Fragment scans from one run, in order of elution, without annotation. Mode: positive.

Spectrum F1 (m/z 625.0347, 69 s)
Minor	289.9431,331.9552,393.9701,413.9770,415.9737,455.9867,475.9952,477.9892,540.0071,541.0076,558.0162,559.0146
Major	622.0281,623.0310

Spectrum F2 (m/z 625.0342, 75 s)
Minor	331.9542,351.9609,393.9702,413.9782,415.9728,455.9871,475.9948,477.9893,540.0057,541.0083,558.0159
Major	622.0279,623.0320

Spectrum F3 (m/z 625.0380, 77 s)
Minor	331.9538,393.9700,413.9749,415.9712,455.9868,475.9925,477.9906,540.0052,541.0076,558.0178
Major	622.0284,623.0316

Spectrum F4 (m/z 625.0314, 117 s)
Minor	125.9928,289.9433,331.9543,351.9606,393.9705,413.9753,415.9730,455.9877,475.9925,477.9890,540.0051,541.0068,558.0170
Major	622.0289,623.0312

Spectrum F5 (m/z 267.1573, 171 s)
Minor	91.0525,105.0260,105.0696,111.0807,115.0528,116.0625,122.0668,128.0798,129.0713,130.0717,131.0082,140.0627,141.0724,143.0838,145.0616,152.0604,156.0597,159.0805,161.0572,165.0112,170.0676,175.0465,178.0744,185.1286,187.0753,188.9661,189.0907,191.0695,202.0543,203.0739,204.0788,216.0804,221.1199,249.1076,249.1489
Major	267.1570

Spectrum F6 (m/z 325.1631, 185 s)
Minor	99.0441,125.0129,133.1021,135.0807,155.0875,165.0214,173.0943,177.0255,181.0634,183.0773,189.0763,199.0743,203.0871,215.0830,220.0927,221.0980,223.0732,227.0912,231.0815,235.1097,237.0971,247.0785,259.0885,262.0825,264.1090,273.0947,291.1468,292.1042,305.1721,323.1858
Major	192.0923,202.0798,211.0749,245.0958,263.1070,291.1015

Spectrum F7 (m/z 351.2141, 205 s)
Minor	107.0892,121.1029,123.0828,137.8538,149.0622,151.1361,179.0716,199.0341,199.1268,207.1288,216.1192,237.0583,245.0194,251.1232,278.1087,293.1639,307.1569,315.1676,321.1849,349.1442,349.1989
Major	235.0943,333.2029,351.2125

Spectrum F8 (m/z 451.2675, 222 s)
Minor	92.0587,97.0996,105.0322,108.0867,109.0266,133.0859,137.0623,140.0670,165.0890,191.1048,195.1007,199.0721,205.1261,235.0970,251.1257,257.1134,262.1125,269.0574,284.1456,307.1495,322.0743,324.0537,333.1775,335.1827,336.1826,337.1535,351.2254,377.1899,393.2301,396.9545,433.2532,435.2343,435.2706,449.2118
Major	449.2530,451.2652

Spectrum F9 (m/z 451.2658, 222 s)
Minor	67.0537,106.0346,107.0888,125.0953,143.0957,145.0294,149.0962,163.0727,165.0872,171.1183,175.1097,187.0384,192.1467,197.1337,219.1421,251.1258,277.1696,279.1536,333.1957,335.1425,336.1844,345.2113,351.1821,361.2115,368.1365,372.1671,375.2147,376.1810,391.1866,393.2289,431.2452,433.2602,434.2552,435.2729,449.2513
Major	451.2658

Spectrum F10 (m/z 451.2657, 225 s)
Minor	93.0684,97.0642,119.0889,124.0396,125.0938,127.0833,133.1035,159.1039,163.1112,167.0716,167.1026,177.0202,193.0394,211.1014,223.0596,226.0618,235.1305,243.0553,245.1381,249.1073,251.1244,251.1987,277.1079,302.1254,321.0742,325.0939,336.1467,367.2298,393.2178,431.2405,433.2140,435.2692
Major	335.1809,449.2159,449.2508,451.2647

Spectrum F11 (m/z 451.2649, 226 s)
Minor	79.0522,93.0664,97.0642,99.0520,129.0598,135.0807,137.0552,145.1038,153.0731,163.0803,183.1020,191.1031,193.1362,197.1393,201.0620,227.1304,231.0988,245.1435,249.0727,249.1167,261.1331,267.1595,278.0887,279.1591,293.1040,294.0935,307.1460,335.1824,336.1850,347.1207,393.2269,413.2183,425.7354,433.2483
Major	449.2494,451.2649

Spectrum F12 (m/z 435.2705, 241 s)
Minor	107.0860,109.1014,138.0994,139.0488,142.0828,147.0438,149.0991,152.0531,152.0973,153.0936,167.1079,167.1310,175.0755,180.9768,181.0483,187.0466,199.0698,209.1040,227.1327,239.0402,262.1092,265.1379,267.1271,278.9729,319.1484,321.0743,335.1818,347.1903,365.6573,377.2235,417.2436,419.2448,419.2824,433.2162,433.2506
Major	435.2709

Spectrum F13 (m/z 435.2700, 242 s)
Minor	106.0382,107.0851,113.0622,123.0833,125.1244,133.1001,149.0605,149.0946,169.1219,171.0985,174.0731,175.0957,181.0495,185.1342,189.1165,207.0765,209.0566,213.1119,215.1425,225.1167,227.1253,230.9749,245.0704,245.1376,251.1277,263.0794,319.1515,319.1852,333.1669,377.2274,403.2122,417.2631,419.2779,433.2198,433.2631
Major	435.2721

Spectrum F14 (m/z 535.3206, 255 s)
Minor	100.0535,124.0773,133.0931,137.0949,145.0690,189.1161,189.1661,193.0837,199.1106,207.1360,213.1280,217.0922,217.1245,249.1020,251.1249,251.1609,261.1557,274.1806,285.1737,291.1544,297.1547,307.1906,309.1680,317.1659,332.1117,333.1780,335.1198,337.2032,419.2437,477.2719,479.2963,518.3157,532.2916
Major	335.1908,533.3052,535.3216

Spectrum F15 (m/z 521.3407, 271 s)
Minor	95.0839,109.0679,119.0494,145.1038,151.0372,153.0887,159.1171,163.0419,163.1160,170.1126,170.1360,175.0992,177.0573,177.0909,207.1389,217.1040,225.1585,237.1105,241.1198,241.1446,283.1360,307.1689,333.1286,335.2255,338.1964,363.2186,386.2592,403.2361,418.2208,480.3170,503.2949,504.3044,518.3058
Major	519.2921,519.3260,521.3436

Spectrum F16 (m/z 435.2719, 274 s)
Minor	95.0855,98.1049,109.1002,125.0950,133.0994,150.0631,163.0702,167.0769,167.1464,171.1002,173.1244,185.1313,189.0345,189.1254,190.1368,213.1025,217.1143,218.1233,221.0773,227.0599,227.1313,229.1452,243.9140,245.1337,247.1687,265.1031,319.1869,360.2772,363.2012,378.2342,378.8198,400.2423,417.2563,420.2283
Major	433.2548,435.2715

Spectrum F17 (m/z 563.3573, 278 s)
Minor	93.0665,99.0461,109.1030,111.0784,123.0436,126.0953,137.0647,137.0973,139.1052,151.0725,153.1183,177.0540,189.1169,193.1198,210.1276,219.1216,240.0820,247.0937,247.1344,259.1035,307.1237,335.1474,363.2086,369.2189,404.3047,407.8119,447.2707,449.2511,459.3189,478.9827,508.3414,545.3358,547.3531,561.2664
Major	561.3409,563.3597

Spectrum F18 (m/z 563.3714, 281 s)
Minor	113.0580,116.0247,117.0330,133.0831,137.0623,146.0770,153.0912,163.0772,177.0512,189.1185,191.1082,193.0827,203.0691,205.0804,217.0864,227.1261,236.1731,249.1140,249.1563,279.1492,285.1098,293.1715,295.1479,335.1891,357.1732,364.2155,375.1748,419.2290,447.2736,449.2130,449.2510,491.3123,543.3231,545.2675,561.3408
Major	563.3716

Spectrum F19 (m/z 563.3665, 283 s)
Minor	107.0831,109.1013,121.0241,131.0721,133.0996,165.1802,177.1210,217.1337,221.1140,223.1283,227.1277,233.1129,233.1561,245.1357,253.1216,253.1895,265.1602,269.1784,277.1035,279.1513,293.1349,317.1875,337.1955,348.1867,371.1550,374.1918,390.2028,398.1776,405.2542,447.2734,479.2486,507.2809,509.3028,560.2852
Major	561.3381,563.3594

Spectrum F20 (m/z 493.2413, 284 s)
Minor	95.0819,101.0260,109.0636,121.0635,137.0973,137.1393,159.1147,165.0906,177.0865,184.0708,188.1186,193.0858,201.0903,206.1055,208.1232,216.1807,224.2362,230.1373,237.1167,239.1511,249.1138,255.0070,263.1226,267.1580,271.0847,282.1284,305.1439,306.1472,383.2242,417.2563,421.2278,422.2210,460.4249,461.2842,491.2798
Major	493.2393

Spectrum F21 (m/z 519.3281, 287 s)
Minor	83.0483,99.0441,105.0701,141.0923,165.1257,167.1130,181.1295,187.1147,197.0388,211.0610,223.1704,228.1146,233.1577,239.1480,275.0453,275.1246,275.1675,277.1787,291.1538,291.1799,296.1292,317.1802,333.1709,346.0384,363.2227,373.2438,375.2201,375.2780,445.2484,461.2870,487.2641,500.2782,501.2829
Major	517.2823,517.3121,519.3277

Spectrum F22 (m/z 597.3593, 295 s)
Minor	105.0751,108.0453,109.0706,111.0785,123.0776,125.0985,135.1116,143.1078,165.0914,181.0787,181.1216,220.0956,233.1410,237.1499,241.1046,245.1361,259.1292,275.0422,283.1664,297.1103,297.2167,353.1690,380.2013,412.2478,423.2782,425.2280,437.2209,453.2047,517.3839,537.4142,569.7881,580.3515,595.3039
Major	423.2039,595.3433,597.3595

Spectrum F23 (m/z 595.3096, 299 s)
Minor	91.0532,97.0996,117.0675,123.0791,125.0977,133.0264,161.0962,171.1005,182.0877,189.1169,210.0800,213.1115,214.1215,245.1393,249.1128,250.1238,258.1331,267.1701,283.1463,284.1491,320.2151,351.2144,376.2123,408.2104,410.2203,411.1659,423.1956,435.1972,473.2254,575.3203,593.3426
Major	209.0788,227.1326,407.2059,409.2188,595.3079

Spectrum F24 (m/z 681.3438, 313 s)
Minor	93.0665,126.0662,139.0888,143.1030,153.1257,162.0952,165.0892,167.0539,189.1278,199.0932,209.0753,219.1069,225.1538,245.2347,246.1524,249.0667,261.0390,267.1214,291.1131,295.1568,337.2341,367.2222,391.2126,401.2238,437.2154,438.2193,454.2202,489.2400,494.2533,641.3793,678.3483,679.3452,679.4131,679.4523
Major	493.2438,681.3462

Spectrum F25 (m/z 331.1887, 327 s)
Minor	95.0462,109.0997,130.0686,169.1246,170.9918,174.1310,189.0266,191.0018,199.1045,207.0331,208.0272,211.0062,211.0959,213.1086,223.0243,223.0648,224.0693,227.1413,229.0270,243.0572,261.1496,265.1229,267.0232,268.0079,277.2197,281.0506,283.0281,284.0317,290.1796,300.0557,301.0609,331.1902
Major	225.0433,226.0431,227.0255,299.0632

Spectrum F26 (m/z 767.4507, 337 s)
Minor	110.1026,118.9670,121.0636,125.0992,136.9226,149.0891,153.0913,163.1162,167.0643,171.1055,181.1237,184.0753,185.1045,190.1206,199.1670,225.1110,277.2116,285.1505,296.2528,315.1997,332.1556,353.2305,381.1923,398.4401,403.2725,408.2507,415.2369,449.2556,500.9247,562.3401,580.3680,660.3806,749.4444
Major	579.3399,765.4348,767.4523

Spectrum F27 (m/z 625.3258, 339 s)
Minor	211.0950,227.1296,331.9568,333.9504,393.9668,415.9748,437.2160,455.9852,457.9916,475.9957,477.9896,478.9926,540.0051,541.0049,558.0153,559.0145
Major	622.0280,623.0311

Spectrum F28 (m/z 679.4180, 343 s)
Minor	99.0422,120.0948,121.0920,139.0748,143.1078,145.1015,155.0738,155.1432,167.1065,171.1026,184.0737,189.1172,193.0960,205.1205,211.0958,219.1394,223.1288,227.1278,257.1478,267.1729,301.1815,312.2121,319.2197,330.2202,337.1976,345.2425,397.2087,424.2302,435.1850,439.3575,491.3091,563.3171,677.3680,677.4024,677.4564
Major	679.4162

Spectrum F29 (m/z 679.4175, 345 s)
Minor	83.0919,91.0526,122.0758,125.0969,127.0699,135.0777,153.0888,166.0490,183.1022,184.0732,189.1150,193.1201,227.1258,258.1683,259.2039,266.1367,281.7874,291.1981,321.2077,343.2399,347.1001,347.2064,379.2040,387.1602,395.2795,418.7180,423.1675,425.2552,471.3404,476.2975,491.3171,515.3228,516.3090,537.3126
Major	677.3712,679.4160

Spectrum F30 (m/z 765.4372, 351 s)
Minor	97.0977,149.0946,155.1052,159.1047,163.1085,169.0831,171.0999,184.0693,187.1366,205.1205,211.0952,218.1588,227.1282,229.0842,249.1484,253.1185,285.0163,334.2165,337.2378,351.2135,352.2208,356.2083,385.3051,424.0528,437.2189,437.2675,483.2679,493.3308,559.3215,579.3535,691.4163,711.3098,747.4291
Major	123.0415,763.4354,765.4377

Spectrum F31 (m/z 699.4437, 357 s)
Minor	147.1188,159.0828,167.1082,171.0965,181.1253,187.1336,201.1236,213.1145,227.1277,243.1396,245.1359,263.0937,265.1780,269.1636,291.2492,326.3595,331.1909,356.2056,363.1789,373.2364,375.2489,415.2210,487.2802,501.3272,511.3444,514.3399,544.2360,583.3058,605.4246,606.4138,617.3750,681.4200,683.4645,697.3477
Major	697.4233,699.4409

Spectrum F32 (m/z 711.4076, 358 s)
Minor	107.0790,109.1018,121.1052,125.0987,143.0888,167.1080,181.1323,184.0724,187.1149,189.1143,200.1399,213.1145,225.1050,227.1278,227.1786,229.1416,242.2851,245.1426,307.1971,318.1979,339.2229,381.1900,391.2107,427.2274,439.2533,441.2632,451.2881,451.3262,478.3120,483.2125,525.2181,708.3750,709.4403
Major	209.0782,709.3930,711.4092

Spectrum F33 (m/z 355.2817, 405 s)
Minor	95.0804,96.0857,103.0517,121.1006,123.0834,123.1121,154.1303,165.0795,168.1108,195.1369,228.0725,340.3516,353.3545
Major	355.2822

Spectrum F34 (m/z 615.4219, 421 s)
Minor	81.0712,89.0589,95.0909,108.0932,111.1246,119.0865,135.1202,143.0936,149.0672,163.1442,175.1020,175.1521,187.0631,195.1398,196.1035,197.0780,203.0565,213.1290,223.1164,223.2295,232.1235,256.2585,283.2601,311.3003,319.1790,321.1687,331.1691,346.3029,397.3687,403.2244,417.2199,431.2778,437.3466,439.2783,613.3776
Major	615.4195

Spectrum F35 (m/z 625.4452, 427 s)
Minor	109.1007,133.1031,199.1100,213.1623,215.1392,229.1610,241.1569,283.2021,287.9505,299.1952,317.2314,331.9528,347.1729,351.9587,352.9436,393.9721,395.3296,413.9762,414.9748,415.9195,415.9662,416.9553,419.3281,437.3364,455.9889,457.9854,475.9924,477.9909,540.0040,541.0098,558.0141,559.0167,622.4160,623.4156
Major	622.0283,623.0311

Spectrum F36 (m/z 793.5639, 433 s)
Minor	95.0870,109.0997,117.1192,119.0908,121.1074,133.0913,137.1323,145.0968,175.0836,184.0711,184.1358,187.1612,209.1617,227.1294,267.0069,293.2122,299.1356,311.0766,311.2961,331.1908,332.2463,349.2740,433.3082,453.3361,490.8360,493.3509,495.3511,498.3561,523.2711,756.4150,789.4700,790.4736,790.5279,791.4779,791.5350
Major	793.5620

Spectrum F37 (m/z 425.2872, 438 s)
Minor	95.0811,97.1016,111.0763,117.0761,121.1040,135.1002,135.1189,145.0988,147.1188,151.0383,152.1146,153.1627,159.1122,161.1312,193.1669,201.1638,215.1790,297.1995,319.1877,324.3196,327.0757,369.1253,409.3417,423.3437
Major	425.2878

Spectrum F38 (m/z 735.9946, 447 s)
Minor	175.0973,227.1344,269.2792,313.3084,361.2729,389.2318,459.3061,465.2599,472.3434,504.3666,733.5469,734.4924
Major	85.1017,89.0585,105.0689,117.0901,125.0976,133.0857,166.0867,177.1133,178.1153,199.0927,199.1249,221.1372,289.1608,333.1878,363.2873,367.2739,375.2063,377.2125,395.2733,499.3688,733.4634

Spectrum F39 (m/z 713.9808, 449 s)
Major	89.0119,89.0582,95.0889,95.1180,123.1166,133.0872,143.0721,155.1011,159.1079,175.0939,177.1129,189.1157,213.1086,221.1410,227.1269,249.1234,256.7146,260.2396,283.1749,289.1600,331.1738,333.1879,343.1662,345.1632,345.2437,377.2126,377.2753,378.2251,401.2355,415.2068,417.2246,421.2417,455.3801,456.3917,711.4469,713.9781

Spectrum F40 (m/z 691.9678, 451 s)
Major	87.0425,89.0596,91.0659,97.0974,99.0421,107.0872,109.0997,125.0954,133.0875,143.0648,153.1010,161.1310,163.0728,177.1139,184.0732,200.0891,203.1827,221.1472,227.1291,288.1645,309.2774,310.2813,333.1931,347.2610,365.2347,367.2751,368.2857,377.1945,514.3937,519.2833,567.2996,600.4362,616.4743,689.4260,689.4626,690.4544

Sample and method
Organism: Homo sapiens
Instrument: maXis
Sample: time: clinic visit; clinical group: transplant recipients, chronic illness; treatment: immunosuppressant therapy after organ transplant; side: Left; material: face skin swab; extract: methanol 100%; method: reverse phase C18, ESI positive, maXis Impact HD
Data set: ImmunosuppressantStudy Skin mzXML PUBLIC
